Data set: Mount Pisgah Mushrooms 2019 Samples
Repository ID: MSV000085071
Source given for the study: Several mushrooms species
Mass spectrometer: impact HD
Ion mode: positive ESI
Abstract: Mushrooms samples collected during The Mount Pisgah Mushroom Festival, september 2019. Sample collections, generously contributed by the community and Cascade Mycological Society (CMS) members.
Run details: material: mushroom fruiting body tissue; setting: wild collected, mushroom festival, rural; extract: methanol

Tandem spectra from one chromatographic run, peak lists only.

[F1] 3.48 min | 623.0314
**Vs 70-100%** 540.0033 / 623.0320
**S 30-70%** 477.9857
**M 10-30%** 393.9622 / 413.9698 / 415.9661 / 455.9823 / 475.9878 / 541.0091 / 558.0138

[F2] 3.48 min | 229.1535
**Vs 70-100%** 172.0791 / 229.1536
**M 10-30%** 144.0465
**W 0-10%** 145.0494 / 167.0383 / 171.0716 / 173.0840

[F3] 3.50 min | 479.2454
**Vs 70-100%** 153.0185
**M 10-30%** 400.2153 / 461.2361 / 479.2448
**W 0-10%** 110.0443 / 154.0214 / 168.0556 / 184.0543 / 443.2241 / 462.2386

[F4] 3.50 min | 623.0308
**Vs 70-100%** 540.0037 / 623.0316
**S 30-70%** 477.9848 / 558.0147
**M 10-30%** 331.9421 / 393.9638 / 413.9691 / 415.9648 / 455.9838 / 475.9903

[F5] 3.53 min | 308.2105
**Vs 70-100%** 290.1991 / 308.2107
**M 10-30%** 179.1107 / 262.2024 / 291.2029
**W 0-10%** 122.0350 / 136.0518 / 178.1019 / 192.1192 / 272.1879

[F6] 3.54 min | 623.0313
**Vs 70-100%** 540.0037 / 623.0327
**M 10-30%** 393.9651 / 413.9699 / 455.9818 / 475.9873 / 477.9853 / 558.0137
**W 0-10%** 331.9436 / 415.9662

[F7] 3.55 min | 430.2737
**Vs 70-100%** 126.0299 / 144.0429
**S 30-70%** 108.0172 / 109.0016
**M 10-30%** 98.0329 / 99.0162 / 127.0155 / 146.0582 / 184.0534 / 240.1450

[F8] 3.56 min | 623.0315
**Vs 70-100%** 540.0034 / 623.0312
**M 10-30%** 393.9637 / 413.9706 / 415.9651 / 455.9812 / 475.9894 / 477.9858 / 558.0143
**W 0-10%** 351.9504

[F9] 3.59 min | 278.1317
**Vs 70-100%** 247.0709
**S 30-70%** 155.0844 / 203.0779 / 211.0473 / 229.0591
**M 10-30%** 95.0582 / 167.0532 / 185.0663 / 221.0907 / 265.0828

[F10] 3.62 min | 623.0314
**Vs 70-100%** 540.0034 / 623.0319
**M 10-30%** 393.9619 / 413.9714 / 415.9665 / 455.9830 / 475.9892 / 477.9842 / 558.0140
**W 0-10%** 541.0060

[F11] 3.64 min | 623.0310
**Vs 70-100%** 540.0036 / 623.0316
**M 10-30%** 393.9638 / 413.9715 / 455.9827 / 475.9895 / 477.9838 / 558.0151
**W 0-10%** 331.9434 / 415.9638

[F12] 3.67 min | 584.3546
**Vs 70-100%** 184.0539
**M 10-30%** 104.0798 / 529.2141 / 584.3520
**W 0-10%** 185.0567 / 412.2007 / 466.2549 / 534.3146 / 540.3225 / 581.3848

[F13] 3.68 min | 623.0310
**Vs 70-100%** 540.0033 / 623.0326
**M 10-30%** 393.9632 / 415.9654 / 455.9829 / 475.9891 / 477.9846 / 558.0158
**W 0-10%** 413.9714 / 541.0076

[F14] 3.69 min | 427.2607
**Vs 70-100%** 427.2604
**M 10-30%** 425.2458
**W 0-10%** 109.0732 / 184.0537 / 258.2071 / 270.1562 / 276.2181 / 297.1187 / 312.1718 / 356.1920

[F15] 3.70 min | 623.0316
**Vs 70-100%** 540.0039 / 623.0330
**M 10-30%** 393.9646 / 413.9704 / 415.9657 / 455.9814 / 475.9879 / 477.9856 / 541.0075 / 558.0147

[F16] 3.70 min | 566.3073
**Vs 70-100%** 184.0539
**S 30-70%** 564.3495
**M 10-30%** 104.0801 / 563.3383 / 566.3060
**W 0-10%** 86.0670 / 229.1347 / 281.1261 / 293.1971 / 564.2906

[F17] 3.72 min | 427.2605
**Vs 70-100%** 425.2447 / 427.2604
**W 0-10%** 72.0492 / 116.0440 / 156.0519 / 184.0546 / 226.1260 / 293.1979 / 312.1670 / 408.2668

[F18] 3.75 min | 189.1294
**Vs 70-100%** 93.0412 / 95.0572
**S 30-70%** 69.0381 / 79.0237 / 81.0401 / 97.0364 / 97.0733 / 121.0761
**M 10-30%** 83.0194 / 91.0252

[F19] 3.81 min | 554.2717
**Vs 70-100%** 184.0540
**M 10-30%** 104.0798 / 552.3226
**W 0-10%** 124.9738 / 173.0001 / 185.0569 / 229.1255 / 351.2459 / 353.2197 / 534.3162

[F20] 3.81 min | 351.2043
**Vs 70-100%** 229.0586 / 247.0704
**S 30-70%** 83.0555 / 109.0743 / 155.0834 / 211.0471 / 251.0816 / 269.0928 / 287.1036 / 333.1642

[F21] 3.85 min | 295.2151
**Vs 70-100%** 154.1005
**S 30-70%** 172.1129
**M 10-30%** 95.0576 / 109.0747 / 137.0717 / 155.1039
**W 0-10%** 81.0396 / 93.0416 / 173.1142 / 180.1202

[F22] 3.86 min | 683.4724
**Vs 70-100%** 353.2211
**S 30-70%** 351.2050
**M 10-30%** 354.2248
**W 0-10%** 184.0551 / 352.2071 / 355.2276 / 622.0312

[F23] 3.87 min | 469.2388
**Vs 70-100%** 318.2323
**S 30-70%** 300.2208
**M 10-30%** 319.2352 / 398.2023
**W 0-10%** 124.9748 / 172.0554 / 190.0676 / 274.2023 / 301.2248 / 399.2035

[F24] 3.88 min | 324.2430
**Vs 70-100%** 292.2151 / 324.2427
**M 10-30%** 192.1192 / 264.2188 / 293.2194 / 322.2270
**W 0-10%** 138.1044 / 274.2035 / 290.2006 / 306.2312

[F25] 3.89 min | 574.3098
**Vs 70-100%** 515.2357
**S 30-70%** 391.2383
**M 10-30%** 104.0808 / 184.0529 / 389.2255 / 392.2400 / 516.2412 / 574.3107
**W 0-10%** 86.0673 / 513.2225

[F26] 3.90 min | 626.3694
**Vs 70-100%** 626.3691
**M 10-30%** 608.3589 / 623.0312
**W 0-10%** 184.0537 / 540.0041 / 541.0100 / 609.3624 / 610.3644 / 622.0358 / 624.0324

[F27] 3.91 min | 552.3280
**Vs 70-100%** 184.0539
**M 10-30%** 104.0797 / 552.3272
**W 0-10%** 86.0674 / 124.9748 / 185.0573 / 412.2025 / 452.2346 / 516.3036 / 534.3157

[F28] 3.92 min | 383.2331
**Vs 70-100%** 383.2321
**S 30-70%** 381.2175
**W 0-10%** 137.0721 / 157.0823 / 184.0489 / 204.1575 / 205.1010 / 209.1462 / 335.2023 / 381.1788

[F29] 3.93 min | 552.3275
**Vs 70-100%** 184.0539
**M 10-30%** 104.0801 / 552.3268
**W 0-10%** 86.0677 / 182.0724 / 185.0581 / 506.3189 / 507.3229 / 534.3160 / 550.3712

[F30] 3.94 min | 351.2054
**Vs 70-100%** 351.2038
**M 10-30%** 154.9881 / 349.1874
**W 0-10%** 105.0438 / 140.0448 / 149.1090 / 205.0390 / 260.0857 / 331.1793 / 335.2026

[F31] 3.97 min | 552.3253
**Vs 70-100%** 184.0542
**M 10-30%** 104.0797 / 506.3204 / 550.3112 / 552.3267
**W 0-10%** 124.9758 / 182.0729 / 185.0564 / 293.1991 / 550.3745

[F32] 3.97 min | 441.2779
**Vs 70-100%** 441.2761
**W 0-10%** 84.0504 / 86.0674 / 116.0444 / 139.0883 / 184.0532 / 293.1966 / 312.1849 / 438.2726 / 439.2574

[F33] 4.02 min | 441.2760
**Vs 70-100%** 441.2760
**M 10-30%** 136.0370 / 184.0526 / 251.1136
**W 0-10%** 107.0579 / 109.0744 / 133.0768 / 387.2095 / 394.2426 / 405.2179

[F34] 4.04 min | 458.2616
**Vs 70-100%** 304.2520
**S 30-70%** 286.2406
**M 10-30%** 305.2555 / 384.2223 / 458.2619
**W 0-10%** 124.9750 / 260.2233 / 287.2439 / 366.2112 / 385.2259

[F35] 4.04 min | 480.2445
**Vs 70-100%** 286.2404
**S 30-70%** 304.2518
**M 10-30%** 221.0019 / 287.2441
**W 0-10%** 136.0375 / 222.0051 / 305.2552 / 480.2438

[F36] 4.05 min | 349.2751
**Vs 70-100%** 306.2314
**S 30-70%** 164.1224 / 250.1655 / 288.2198 / 347.2600
**M 10-30%** 307.2334 / 332.2484
**W 0-10%** 251.1688 / 289.2217 / 349.2754

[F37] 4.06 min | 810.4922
**Vs 70-100%** 480.2442
**S 30-70%** 286.2403
**M 10-30%** 221.0027 / 304.2514 / 353.2204 / 481.2473
**W 0-10%** 184.0544 / 287.2453 / 305.2549 / 482.2516

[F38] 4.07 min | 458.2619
**Vs 70-100%** 304.2520
**S 30-70%** 286.2403
**M 10-30%** 305.2555 / 384.2224 / 458.2621
**W 0-10%** 124.9747 / 136.0369 / 260.2224 / 287.2454 / 385.2271

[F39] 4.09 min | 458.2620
**Vs 70-100%** 304.2523
**S 30-70%** 286.2408
**M 10-30%** 305.2553 / 384.2232 / 458.2613
**W 0-10%** 124.9746 / 260.2232 / 287.2443 / 366.2117 / 385.2254

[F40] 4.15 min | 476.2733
**Vs 70-100%** 335.2477
**S 30-70%** 136.0376 / 174.0923
**M 10-30%** 81.0404 / 121.0762 / 128.0825 / 184.0552 / 292.2148 / 304.2534 / 336.2510

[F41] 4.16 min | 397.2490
**Vs 70-100%** 397.2485
**M 10-30%** 395.2331
**W 0-10%** 119.0612 / 133.0764 / 139.0884 / 184.0521 / 195.1017 / 333.1646 / 339.1842 / 351.1764

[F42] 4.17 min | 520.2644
**Vs 70-100%** 184.0535
**M 10-30%** 518.3357
**W 0-10%** 104.0799 / 124.9740 / 185.0557 / 334.2625 / 335.2498 / 500.3264 / 502.3507 / 517.3441

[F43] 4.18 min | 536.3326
**Vs 70-100%** 184.0539
**M 10-30%** 104.0799 / 518.3214
**W 0-10%** 86.0669 / 124.9748 / 185.0573 / 519.3238

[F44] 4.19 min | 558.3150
**Vs 70-100%** 499.2405
**S 30-70%** 373.2276
**M 10-30%** 86.0674 / 104.0807 / 146.9584 / 184.0551 / 375.2434 / 455.2122 / 500.2439 / 558.3166

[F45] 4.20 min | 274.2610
**Vs 70-100%** 274.2609
**M 10-30%** 256.2488
**W 0-10%** 70.0335 / 71.0536 / 88.0464 / 102.0643 / 106.0594 / 212.2216 / 230.2318 / 257.2524

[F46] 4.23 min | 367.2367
**Vs 70-100%** 367.2365
**S 30-70%** 365.2216
**M 10-30%** 365.1565
**W 0-10%** 93.0402 / 241.0613 / 303.1531 / 321.1616 / 322.1655 / 339.1764 / 347.1466

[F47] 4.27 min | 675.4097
**Vs 70-100%** 367.2374
**S 30-70%** 349.1894
**M 10-30%** 155.0843 / 184.0535 / 277.2020 / 278.2053 / 333.1920 / 335.2062 / 350.1938 / 368.2422

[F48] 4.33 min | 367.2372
**Vs 70-100%** 367.2364
**M 10-30%** 365.2219
**W 0-10%** 105.0422 / 109.0736 / 225.0637 / 229.0584 / 239.1062 / 243.0749 / 257.0911 / 261.0858

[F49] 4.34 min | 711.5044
**Vs 70-100%** 367.2373
**M 10-30%** 365.2211 / 368.2408
**W 0-10%** 366.2250 / 369.2441

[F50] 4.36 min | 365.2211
**Vs 70-100%** 365.2206
**W 0-10%** 81.0388 / 107.0217 / 109.0726 / 133.0768 / 184.0580 / 209.0965 / 266.1261 / 269.1219 / 363.2073

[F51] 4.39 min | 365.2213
**Vs 70-100%** 365.2206
**W 0-10%** 95.0567 / 109.0770 / 151.0886 / 184.0548 / 209.0959 / 222.1356 / 265.1241 / 320.2468 / 363.2061

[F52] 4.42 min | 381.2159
**Vs 70-100%** 381.2163
**M 10-30%** 281.1255 / 379.2005
**W 0-10%** 117.0435 / 119.0592 / 159.0988 / 209.0957 / 334.2642 / 363.2110 / 365.2198

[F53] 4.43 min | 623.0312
**Vs 70-100%** 540.0038 / 623.0316
**S 30-70%** 477.9850
**M 10-30%** 393.9632 / 413.9699 / 415.9659 / 455.9827 / 475.9885 / 558.0154
**W 0-10%** 541.0098

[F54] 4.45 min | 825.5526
**Vs 70-100%** 367.2371
**S 30-70%** 365.2214
**M 10-30%** 366.2251 / 368.2406 / 481.2881
**W 0-10%** 369.2434 / 482.2901 / 483.3023 / 484.3062

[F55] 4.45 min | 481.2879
**Vs 70-100%** 481.2899
**W 0-10%** 135.0941 / 140.0424 / 184.0531 / 347.2102 / 367.2333 / 462.2944 / 463.2937 / 478.3491 / 479.2727

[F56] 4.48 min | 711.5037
**Vs 70-100%** 367.2368
**M 10-30%** 365.2211 / 368.2403
**W 0-10%** 366.2245 / 369.2435

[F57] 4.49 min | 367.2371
**Vs 70-100%** 367.2364
**M 10-30%** 365.2208
**W 0-10%** 209.0966 / 239.1112

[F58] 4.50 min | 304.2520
**Vs 70-100%** 304.2520
**M 10-30%** 190.1038 / 260.2233
**W 0-10%** 146.0731 / 162.0701 / 176.0866 / 177.0937 / 191.1083 / 204.1210 / 261.2267

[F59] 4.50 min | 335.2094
**Vs 70-100%** 333.2514
**S 30-70%** 335.2100
**M 10-30%** 332.2458 / 333.1922
**W 0-10%** 190.0667 / 191.0695 / 205.0867 / 218.1017 / 219.1075 / 233.1222

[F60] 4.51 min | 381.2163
**Vs 70-100%** 381.2168
**W 0-10%** 131.0611 / 165.1064 / 184.0563 / 293.1989 / 337.1999 / 363.2079 / 365.2202 / 379.2005 / 379.2810

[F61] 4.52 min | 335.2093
**Vs 70-100%** 333.2523
**S 30-70%** 335.2086
**M 10-30%** 219.1053 / 332.2483 / 333.1927
**W 0-10%** 191.0706 / 204.0844 / 218.1016 / 260.2214 / 261.2232

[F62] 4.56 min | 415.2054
**Vs 70-100%** 119.0598
**M 10-30%** 107.0588 / 135.0561
**W 0-10%** 91.0253 / 120.0633

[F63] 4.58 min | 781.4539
**Vs 70-100%** 437.1880
**S 30-70%** 367.2369
**M 10-30%** 184.0536 / 438.1911
**W 0-10%** 318.2285 / 335.2092 / 366.2314 / 368.2399 / 439.1985 / 439.2684

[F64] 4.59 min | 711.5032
**Vs 70-100%** 367.2373
**M 10-30%** 365.2215 / 366.2299 / 368.2403
**W 0-10%** 349.2256 / 369.2425 / 397.2471

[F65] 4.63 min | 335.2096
**Vs 70-100%** 335.2084
**M 10-30%** 176.1231
**W 0-10%** 79.0236 / 95.0557 / 119.0606 / 180.0833 / 195.0815 / 229.0599 / 232.1215 / 294.2298

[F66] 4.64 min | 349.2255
**Vs 70-100%** 349.2252
**M 10-30%** 347.2088
**W 0-10%** 107.0602 / 136.9102 / 149.0789 / 201.0973 / 211.0455 / 229.0564 / 247.0714 / 347.2728

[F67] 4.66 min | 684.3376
**Vs 70-100%** 166.0287
**S 30-70%** 196.0418 / 214.0535 / 337.2645
**M 10-30%** 120.0192 / 232.0659 / 338.2671 / 367.2375 / 368.2404 / 369.2439

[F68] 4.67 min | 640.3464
**Vs 70-100%** 337.2640
**M 10-30%** 220.0201 / 338.2676
**W 0-10%** 155.0854 / 173.0980 / 188.0728 / 277.2020 / 286.0557 / 339.2704 / 461.1993

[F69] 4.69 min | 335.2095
**Vs 70-100%** 333.1930 / 335.2101
**W 0-10%** 81.0404 / 83.0564 / 93.0414 / 95.0596 / 105.0409 / 107.0560 / 145.0781 / 157.0828

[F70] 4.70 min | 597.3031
**Vs 70-100%** 337.2635
**S 30-70%** 338.2672
**M 10-30%** 154.9873 / 442.3621
**W 0-10%** 95.0564 / 184.0555 / 263.2222 / 349.2259 / 381.2538 / 443.3671

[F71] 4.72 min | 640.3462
**Vs 70-100%** 337.2641
**S 30-70%** 188.0724 / 556.3010
**M 10-30%** 122.0346 / 140.0470 / 152.0481 / 338.2678 / 538.2905 / 557.3044
**W 0-10%** 220.0203

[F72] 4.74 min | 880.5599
**Vs 70-100%** 337.2639
**M 10-30%** 263.2232 / 338.2670 / 504.2684 / 522.2795
**W 0-10%** 106.0229 / 154.9883 / 350.2604 / 417.2335 / 523.2822

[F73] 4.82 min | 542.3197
**Vs 70-100%** 146.9592 / 337.2632 / 483.2427
**M 10-30%** 86.0660 / 184.0536 / 338.2684 / 473.1921 / 484.2497 / 539.3565 / 542.3211

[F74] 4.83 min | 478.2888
**Vs 70-100%** 337.2640
**M 10-30%** 306.2679 / 338.2669
**W 0-10%** 81.0400 / 95.0575 / 98.9563 / 109.0748 / 154.9882 / 263.2227 / 307.2710

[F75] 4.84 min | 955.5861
**Vs 70-100%** 337.2645 / 478.2888
**M 10-30%** 338.2671 / 460.2773 / 479.2923
**W 0-10%** 216.0462 / 263.2243 / 306.2684 / 461.2801 / 480.2944

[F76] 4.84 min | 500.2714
**Vs 70-100%** 457.2272
**M 10-30%** 184.0521 / 194.9829 / 236.1332 / 337.2642 / 338.2659 / 439.2150 / 458.2306 / 498.3687
**W 0-10%** 120.9404

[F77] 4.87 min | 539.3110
**Vs 70-100%** 483.2447
**S 30-70%** 104.0799
**M 10-30%** 146.9587 / 484.2476
**W 0-10%** 86.0672 / 184.0543 / 337.2639 / 473.1943 / 502.3262 / 539.3118

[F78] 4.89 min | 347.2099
**Vs 70-100%** 347.2092
**S 30-70%** 345.2879
**M 10-30%** 275.2076 / 344.2850
**W 0-10%** 146.0400 / 175.1146 / 202.1449 / 203.1457 / 217.1250 / 274.2054

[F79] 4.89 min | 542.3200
**Vs 70-100%** 483.2439
**S 30-70%** 104.0796 / 484.2481
**M 10-30%** 146.9592 / 337.2644 / 542.3179
**W 0-10%** 86.0668 / 184.0553 / 439.2169 / 485.2467

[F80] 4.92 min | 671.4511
**Vs 70-100%** 347.2101
**M 10-30%** 348.2135 / 349.2246
**W 0-10%** 350.2277 / 351.2413

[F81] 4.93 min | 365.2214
**Vs 70-100%** 365.2206
**M 10-30%** 239.1101
**W 0-10%** 107.0587 / 151.0888 / 161.1083 / 165.1060 / 235.1149 / 251.1079 / 347.2127 / 363.2062

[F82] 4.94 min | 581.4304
**Vs 70-100%** 303.1952 / 581.4299
**M 10-30%** 279.2191 / 304.1985
**W 0-10%** 81.0404 / 95.0576 / 109.0749 / 137.1087 / 173.1123 / 285.1838

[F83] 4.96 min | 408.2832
**Vs 70-100%** 408.2829
**S 30-70%** 260.2234
**W 0-10%** 79.0236 / 103.0269 / 105.0434 / 107.0221 / 131.0248 / 261.2267 / 280.1215 / 294.1367

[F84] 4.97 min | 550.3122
**Vs 70-100%** 116.0447
**S 30-70%** 337.2635
**M 10-30%** 338.2683
**W 0-10%** 117.0476 / 134.0575 / 378.2904

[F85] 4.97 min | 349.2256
**Vs 70-100%** 349.2256
**W 0-10%** 105.0405 / 107.0648 / 135.0591 / 147.0934 / 149.1101 / 331.1276 / 347.2079

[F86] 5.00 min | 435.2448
**Vs 70-100%** 337.2639
**M 10-30%** 95.0573 / 98.9565 / 154.9883 / 263.2230 / 338.2668
**W 0-10%** 81.0400 / 109.0749 / 173.0000 / 245.2113

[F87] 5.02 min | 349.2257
**Vs 70-100%** 349.2252
**M 10-30%** 347.2090
**W 0-10%** 67.0248 / 105.0428 / 131.0623 / 159.0954 / 161.0757 / 215.1256 / 239.1101 / 260.2357

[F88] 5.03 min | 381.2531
**Vs 70-100%** 381.2518
**S 30-70%** 379.2371
**M 10-30%** 211.0763 / 317.1723 / 335.1793
**W 0-10%** 95.0563 / 139.0873 / 212.0797 / 240.1572 / 353.1934

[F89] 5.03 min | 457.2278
**Vs 70-100%** 457.2269
**S 30-70%** 337.2639
**M 10-30%** 120.9412 / 194.9844 / 338.2675 / 377.2583
**W 0-10%** 95.0573 / 176.9721 / 359.2481 / 439.2133

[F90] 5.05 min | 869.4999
**Vs 70-100%** 337.2637
**S 30-70%** 154.9884 / 263.2229
**M 10-30%** 173.0005 / 245.2115 / 264.2264 / 338.2671 / 417.2331
**W 0-10%** 98.9562 / 246.2148

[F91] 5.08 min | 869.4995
**Vs 70-100%** 337.2640
**S 30-70%** 154.9884 / 263.2228
**M 10-30%** 173.0006 / 245.2113 / 264.2264 / 338.2671 / 417.2332
**W 0-10%** 98.9567 / 418.2367

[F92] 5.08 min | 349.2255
**Vs 70-100%** 349.2255
**M 10-30%** 239.1102
**W 0-10%** 221.0981 / 237.1303 / 240.1131 / 347.2088

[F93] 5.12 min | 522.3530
**Vs 70-100%** 184.0540
**M 10-30%** 104.0798 / 433.2870 / 522.3524
**W 0-10%** 86.0670 / 124.9750 / 185.0566 / 339.2806 / 434.2878 / 504.3423

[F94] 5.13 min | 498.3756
**Vs 70-100%** 236.1343 / 498.3762
**M 10-30%** 237.1368 / 480.3640
**W 0-10%** 109.0735 / 144.0798 / 184.0548 / 337.2633 / 349.2278 / 481.3721

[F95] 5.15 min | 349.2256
**Vs 70-100%** 349.2249
**W 0-10%** 95.0554 / 109.0751 / 209.0950 / 221.0979 / 223.1119 / 235.1148 / 265.1227 / 279.2093 / 347.2092

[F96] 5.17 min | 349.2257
**Vs 70-100%** 349.2251
**W 0-10%** 93.0415 / 149.0720 / 193.1002 / 209.0970 / 223.1147 / 235.1130 / 249.1296 / 308.2477 / 347.2118

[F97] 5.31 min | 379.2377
**Vs 70-100%** 379.2371
**M 10-30%** 377.2211
**W 0-10%** 173.1132 / 179.1214 / 201.1098 / 209.0979 / 219.1224 / 329.1922 / 347.2101 / 348.2154

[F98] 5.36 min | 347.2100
**Vs 70-100%** 347.2095
**W 0-10%** 81.0399 / 93.0395 / 105.0466 / 121.0776 / 161.1120 / 171.0957 / 175.0897

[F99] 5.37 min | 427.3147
**Vs 70-100%** 145.0786 / 173.0758 / 199.1288 / 381.3073
**S 30-70%** 133.0773 / 157.0794 / 159.0955 / 185.1138 / 227.1266 / 239.1632

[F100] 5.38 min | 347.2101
**Vs 70-100%** 347.2095
**W 0-10%** 109.0764 / 145.0744 / 161.0745 / 169.0971 / 187.1299 / 209.1033 / 223.1119 / 302.2412 / 329.2041

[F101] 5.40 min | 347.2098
**Vs 70-100%** 347.2095
**W 0-10%** 109.0742 / 125.0719 / 151.0530 / 209.0975 / 253.2343

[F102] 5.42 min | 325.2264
**Vs 70-100%** 293.1985
**M 10-30%** 125.0706 / 294.2029
**W 0-10%** 95.0576 / 97.0723 / 105.0430 / 107.0587 / 131.0622 / 165.1044 / 275.1865

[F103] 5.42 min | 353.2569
**Vs 70-100%** 353.2565
**M 10-30%** 351.2398
**W 0-10%** 81.0395 / 125.0716 / 145.0781 / 151.0880 / 159.0948 / 195.0809 / 293.1989 / 307.2185

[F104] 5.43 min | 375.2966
**Vs 70-100%** 249.1494 / 375.2964
**S 30-70%** 209.1139 / 223.1308 / 235.1331 / 250.1566 / 251.1635
**M 10-30%** 157.0792 / 195.0975 / 208.1070

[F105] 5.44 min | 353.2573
**Vs 70-100%** 353.2557
**S 30-70%** 351.2411
**W 0-10%** 79.0253 / 95.0570 / 109.0391 / 131.0660 / 147.0931 / 148.0634 / 230.1263 / 293.1985

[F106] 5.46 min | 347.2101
**Vs 70-100%** 347.2093
**M 10-30%** 345.1935
**W 0-10%** 81.0417 / 96.0613 / 131.0606 / 161.0724 / 178.1391 / 205.0355 / 237.0961 / 329.2002

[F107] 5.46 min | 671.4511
**Vs 70-100%** 347.2100
**M 10-30%** 345.1942 / 348.2132 / 349.2247
**W 0-10%** 344.2101 / 346.1981 / 350.2306 / 351.2399

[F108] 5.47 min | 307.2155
**Vs 70-100%** 151.0895
**M 10-30%** 95.0212 / 152.0938 / 307.2156
**W 0-10%** 79.0250 / 145.0767 / 159.0938 / 165.1079 / 177.1063 / 275.1898

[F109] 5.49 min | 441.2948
**Vs 70-100%** 317.1647
**S 30-70%** 271.1541
**M 10-30%** 175.0910 / 203.0905 / 217.1051 / 225.1473 / 243.1603 / 253.1454 / 318.1682 / 371.2141

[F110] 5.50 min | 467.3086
**Vs 70-100%** 467.3083
**M 10-30%** 465.2924
**W 0-10%** 105.0420 / 141.1035 / 349.2230 / 391.2933 / 449.2992 / 450.2979 / 451.2744 / 464.2960

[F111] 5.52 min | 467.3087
**Vs 70-100%** 467.3077
**S 30-70%** 465.2936
**W 0-10%** 91.0245 / 141.1048 / 337.1983 / 349.2221 / 391.2979 / 420.3431 / 447.2723 / 449.2923

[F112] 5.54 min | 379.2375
**Vs 70-100%** 379.2363
**M 10-30%** 377.3077
**W 0-10%** 157.0804 / 209.1113 / 211.1302 / 223.1286 / 236.1405 / 237.1456 / 377.2180 / 377.2539

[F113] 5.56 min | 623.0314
**Vs 70-100%** 540.0032 / 623.0318
**S 30-70%** 477.9845
**M 10-30%** 393.9623 / 413.9700 / 415.9654 / 455.9832 / 475.9886 / 558.0147 / 621.3588

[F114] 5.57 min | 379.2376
**Vs 70-100%** 379.2370
**M 10-30%** 195.0980 / 377.3108
**W 0-10%** 93.0417 / 157.0796 / 197.1145 / 223.1281 / 235.1338 / 236.1403 / 377.2213

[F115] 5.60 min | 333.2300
**Vs 70-100%** 333.2304
**M 10-30%** 331.2149
**W 0-10%** 67.0192 / 79.0256 / 109.0754 / 121.0788 / 147.0929 / 179.1223

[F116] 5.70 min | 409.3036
**Vs 70-100%** 173.0764
**S 30-70%** 187.0922 / 209.1150 / 267.1616 / 391.2903
**M 10-30%** 145.0793 / 157.0812 / 161.1115 / 197.1135 / 407.2812

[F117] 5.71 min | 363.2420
**Vs 70-100%** 363.2402
**M 10-30%** 209.0983 / 361.2272
**W 0-10%** 102.0287 / 119.0588 / 327.1879 / 361.1895

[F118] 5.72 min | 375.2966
**Vs 70-100%** 375.2966
**S 30-70%** 209.1151 / 235.1326 / 249.1492 / 250.1559 / 251.1634
**M 10-30%** 157.0793 / 195.0983 / 208.1054 / 223.1302
